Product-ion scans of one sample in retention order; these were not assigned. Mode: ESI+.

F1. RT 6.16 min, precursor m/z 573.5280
MZ, Intensity
378.278, 51
500.436, 118
573.533, 1000

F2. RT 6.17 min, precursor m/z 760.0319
MZ, Intensity
86.098, 49
125.000, 51
184.073, 1000
185.077, 239
579.538, 493
760.032, 181

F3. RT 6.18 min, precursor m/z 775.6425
MZ, Intensity
184.073, 225
717.588, 1000
775.647, 160

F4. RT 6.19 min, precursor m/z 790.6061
MZ, Intensity
184.073, 252
604.539, 39
605.546, 315
649.529, 45
732.553, 1000

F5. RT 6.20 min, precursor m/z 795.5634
MZ, Intensity
184.966, 18
202.978, 14
262.051, 411
579.539, 184
700.274, 34
795.572, 1000

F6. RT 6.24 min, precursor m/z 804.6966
MZ, Intensity
184.073, 199
413.266, 193
414.271, 154
599.491, 34
621.484, 375
717.587, 1000
745.477, 411
804.695, 47

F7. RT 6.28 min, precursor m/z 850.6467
MZ, Intensity
566.212, 37
577.512, 35
579.535, 153
763.452, 40
789.484, 87
790.495, 1000
792.573, 42
850.648, 725

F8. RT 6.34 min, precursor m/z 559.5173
MZ, Intensity
123.116, 22
420.383, 23
486.427, 104
559.518, 1000

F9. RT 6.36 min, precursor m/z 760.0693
MZ, Intensity
125.000, 44
184.073, 1000
185.077, 164
739.566, 33

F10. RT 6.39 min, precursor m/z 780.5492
MZ, Intensity
146.982, 12
575.503, 29
597.483, 105
721.473, 140
780.550, 1000

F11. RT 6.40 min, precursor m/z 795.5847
MZ, Intensity
579.531, 1000
778.501, 49
778.559, 171
795.581, 183

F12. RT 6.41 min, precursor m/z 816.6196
MZ, Intensity
184.074, 127
631.561, 86
758.568, 1000

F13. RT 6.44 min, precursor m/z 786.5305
MZ, Intensity
125.000, 41
184.073, 1000
185.078, 224
186.078, 101
207.998, 423
579.532, 300
601.524, 158
699.483, 45
699.505, 61

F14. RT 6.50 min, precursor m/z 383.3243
MZ, Intensity
88.113, 89
230.896, 144
256.966, 227
271.155, 1000
322.991, 679
338.999, 87

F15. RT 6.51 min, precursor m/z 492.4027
MZ, Intensity
100.116, 65
101.109, 47
102.129, 1000
149.027, 38
363.175, 162
419.209, 43
419.234, 122
475.288, 103
475.308, 90
492.406, 857

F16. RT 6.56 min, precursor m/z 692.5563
MZ, Intensity
184.072, 329
328.948, 51
692.552, 1000

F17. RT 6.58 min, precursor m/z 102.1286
MZ, Intensity
58.067, 10
60.047, 281
60.085, 284
102.130, 1000

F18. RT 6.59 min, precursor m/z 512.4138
MZ, Intensity
89.062, 256
133.084, 444
327.194, 1000
327.206, 737
411.264, 367
495.372, 101
495.391, 453
495.439, 403

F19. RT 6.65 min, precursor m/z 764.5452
MZ, Intensity
579.531, 574
581.489, 21
705.477, 210
764.551, 1000

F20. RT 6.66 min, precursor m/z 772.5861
MZ, Intensity
162.954, 7
184.073, 180
583.520, 16
631.487, 9
631.511, 21
713.425, 9
713.456, 28
729.489, 33
764.556, 11
772.577, 1000

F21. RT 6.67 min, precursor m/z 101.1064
MZ, Intensity
55.058, 243
56.061, 41
59.061, 440
59.069, 84
84.094, 50
101.108, 1000

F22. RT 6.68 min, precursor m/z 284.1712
MZ, Intensity
73.033, 207
89.061, 171
133.087, 321
177.110, 354
205.107, 139
225.125, 109
239.144, 706
239.154, 238
267.142, 712
284.168, 1000

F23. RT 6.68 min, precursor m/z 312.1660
MZ, Intensity
73.026, 58
73.036, 58
133.079, 52
183.103, 423
239.149, 1000
267.148, 148
295.211, 388

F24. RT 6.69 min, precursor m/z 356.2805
MZ, Intensity
89.062, 169
121.062, 197
133.088, 258
165.095, 258
227.126, 950
283.177, 733
311.168, 296
339.163, 617
339.260, 268
356.280, 1000

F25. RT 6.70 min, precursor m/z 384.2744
MZ, Intensity
73.030, 59
121.063, 87
133.092, 21
147.084, 40
165.089, 72
191.114, 26
227.125, 287
255.122, 404
288.938, 32
384.276, 1000

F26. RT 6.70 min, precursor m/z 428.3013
MZ, Intensity
88.116, 53
100.122, 34
102.127, 119
121.062, 57
165.084, 33
209.113, 50
271.152, 188
299.147, 149
398.295, 52
428.299, 1000

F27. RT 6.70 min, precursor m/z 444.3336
MZ, Intensity
73.029, 165
133.090, 134
165.091, 298
185.113, 105
209.118, 168
271.159, 191
315.180, 1000
427.303, 867
427.322, 679
427.381, 360

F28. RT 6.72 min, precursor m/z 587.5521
MZ, Intensity
123.115, 20
448.428, 29
514.448, 10
531.365, 21
552.308, 21
569.486, 22
587.555, 1000

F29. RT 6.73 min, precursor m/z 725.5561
MZ, Intensity
119.086, 63
203.181, 66
269.227, 59
335.129, 116
361.276, 688
362.278, 1000
364.262, 467
365.263, 431
413.263, 69
584.513, 401

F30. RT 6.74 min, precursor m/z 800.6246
MZ, Intensity
184.074, 127
740.486, 53
741.462, 66
742.573, 1000
800.623, 271

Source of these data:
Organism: Homo sapiens
Run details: method: QTOF positive mode; treatment: one hour after acute exercise; material: subcutaneous adipose tissue
Data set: Metabolomics Workbench ST000777 - GNPS - Metabolic Adaptations to Chronic and Acute Exercise in Overweight Adults (ATX-Study) preliminary data
Keywords: Metabolomics Workbench, ST000777, MS analysis
